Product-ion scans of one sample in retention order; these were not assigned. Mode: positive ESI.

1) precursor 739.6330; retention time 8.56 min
peaks = [(59.0630,25),(277.2132,4),(295.2263,9),(369.3500,100),(449.3334,4),(604.5978,11),(663.5712,8),(698.6016,39),(726.6354,32),(739.6278,75)]

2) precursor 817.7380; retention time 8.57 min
peaks = [(184.0733,100),(185.0759,16),(186.0771,5),(815.6964,52)]

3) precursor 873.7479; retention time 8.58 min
peaks = [(184.0728,4),(654.6119,18),(778.6046,35),(815.6953,18),(837.6788,100),(873.7401,4)]

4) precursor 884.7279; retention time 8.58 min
peaks = [(184.0731,11),(654.6125,10),(778.6050,31),(815.6953,72),(826.6592,4),(837.6776,100),(849.6965,25),(873.6485,12),(873.7441,10),(884.7209,36)]

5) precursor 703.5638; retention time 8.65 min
peaks = [(262.2526,20),(264.2652,15),(278.2822,43),(618.6136,31),(630.6137,100),(644.6296,70),(648.6218,26),(658.6027,46),(662.6431,20),(703.5645,47)]

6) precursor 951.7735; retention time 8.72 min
peaks = [(184.0723,15),(829.7092,100),(951.7670,33)]

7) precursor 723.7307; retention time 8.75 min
peaks = [(370.3549,22),(383.3141,41),(439.3756,26),(467.4068,88),(495.4386,28),(632.6243,34),(650.6408,53),(656.5779,100),(661.5315,98),(723.7286,25)]

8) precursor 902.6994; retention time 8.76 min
peaks = [(184.0720,9),(575.4995,4),(605.4718,4),(629.4716,7),(717.6091,3),(815.6927,12),(841.6002,14),(852.6783,18),(900.6751,79),(902.6932,100)]

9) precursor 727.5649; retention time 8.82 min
peaks = [(359.2134,7),(367.3372,6),(369.3503,100),(370.3526,15),(371.3555,8),(478.3901,10),(563.4854,5),(663.5685,13),(698.6033,36),(727.5593,45)]

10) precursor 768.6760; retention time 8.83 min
peaks = [(88.1135,4),(184.0721,30),(369.3496,12),(698.6077,4),(726.6371,13),(727.5627,21),(727.6427,8),(758.5673,100),(763.6063,35),(768.6761,16)]

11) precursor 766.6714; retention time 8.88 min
peaks = [(369.3486,53),(579.5303,54),(632.6279,19),(647.5547,100),(694.6896,16),(701.5453,66),(724.6181,37),(724.7229,17),(737.6168,91),(737.7462,82)]

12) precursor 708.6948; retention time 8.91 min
peaks = [(59.0631,8),(632.6298,11),(672.6238,100),(708.6937,38)]

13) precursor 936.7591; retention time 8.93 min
peaks = [(575.5016,4),(599.4989,12),(601.5155,5),(672.6191,8),(708.6905,5),(878.6946,7),(901.7202,37),(917.7147,100),(927.7656,66),(936.7527,71)]

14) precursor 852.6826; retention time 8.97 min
peaks = [(184.0721,26),(668.6273,4),(782.5630,25),(792.6193,7),(829.7078,86),(852.6805,100)]

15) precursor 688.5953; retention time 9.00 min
peaks = [(252.2666,7),(264.2674,56),(282.2766,7),(369.3501,54),(383.3277,18),(529.4620,7),(608.6279,17),(632.6304,100),(669.5525,42),(688.5997,30)]

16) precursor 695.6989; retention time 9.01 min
peaks = [(264.2678,39),(369.3487,25),(383.3302,5),(580.5378,17),(608.6296,8),(614.6181,7),(632.6284,100),(650.6412,20),(669.5562,24),(688.6033,31)]

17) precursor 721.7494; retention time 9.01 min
peaks = [(264.2678,36),(369.3503,21),(383.3293,9),(580.5359,20),(614.6204,8),(632.6290,100),(650.6419,27),(669.5586,16),(688.5969,16),(721.7507,9)]

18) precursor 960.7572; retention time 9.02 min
peaks = [(184.0722,27),(599.5000,8),(623.4944,3),(632.6299,6),(751.7573,3),(758.5649,47),(760.5798,69),(784.5782,100),(925.7215,10),(960.7452,40)]

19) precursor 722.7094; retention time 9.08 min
peaks = [(59.0619,12),(369.3515,9),(634.6440,36),(652.6547,33),(686.5479,15),(686.6384,100),(708.6219,10),(708.6935,21),(722.7118,26)]

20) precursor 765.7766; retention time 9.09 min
peaks = [(369.3500,10),(634.6448,39),(652.6550,40),(686.5523,15),(686.6385,100),(708.6218,12),(708.6938,26),(722.6248,21),(722.7070,47),(765.7772,16)]

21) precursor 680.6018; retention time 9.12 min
peaks = [(264.2660,23),(278.2823,15),(367.3308,6),(369.3496,43),(628.6353,8),(645.5574,14),(646.6451,100),(663.4487,8),(664.6527,23),(674.6367,60)]

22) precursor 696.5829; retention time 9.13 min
peaks = [(369.3507,28),(439.3788,15),(467.4081,23),(646.6445,25),(674.6376,16),(680.6176,26),(684.6091,36),(685.5496,100),(685.6130,26),(696.5878,19)]

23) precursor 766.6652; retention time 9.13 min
peaks = [(369.3493,34),(467.4062,21),(495.4394,16),(646.6439,20),(674.6397,14),(680.6161,19),(684.6084,27),(685.5481,100),(685.6050,21),(696.5852,25)]

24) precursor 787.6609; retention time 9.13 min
peaks = [(184.0725,72),(369.3492,11),(646.6477,9),(680.6143,10),(684.6118,13),(685.5498,47),(685.6121,11),(696.5807,11),(766.5818,20),(787.6553,100)]

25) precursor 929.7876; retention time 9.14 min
peaks = [(575.5001,44),(599.5018,17),(615.4956,18),(787.6024,13),(808.5818,14),(851.7104,11),(877.7242,62),(886.7473,40),(912.7570,80),(929.7811,100)]

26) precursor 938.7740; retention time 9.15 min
peaks = [(575.4999,28),(577.5114,10),(601.5147,26),(623.4995,10),(877.7216,31),(886.7435,19),(903.7380,85),(912.7582,42),(929.7802,91),(938.7729,100)]

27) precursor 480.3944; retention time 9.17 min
peaks = [(88.1135,12),(89.1154,6),(145.0989,5),(159.1165,6),(161.1283,3),(173.1308,4),(301.1408,8),(367.3354,38),(413.2635,100)]

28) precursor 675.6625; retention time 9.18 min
peaks = [(360.3506,17),(369.3499,5),(640.6237,100),(671.5710,4),(675.6590,12)]

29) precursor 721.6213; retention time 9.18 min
peaks = [(319.2233,3),(360.3487,13),(640.6238,100),(675.6575,9),(687.5620,68),(687.6398,17),(721.6140,5)]

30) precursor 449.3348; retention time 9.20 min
peaks = [(59.0626,12),(149.0224,100),(167.0334,11),(209.0790,4),(279.1597,6),(391.2820,14)]

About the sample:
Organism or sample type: Homo sapiens
Material: plasma
Project: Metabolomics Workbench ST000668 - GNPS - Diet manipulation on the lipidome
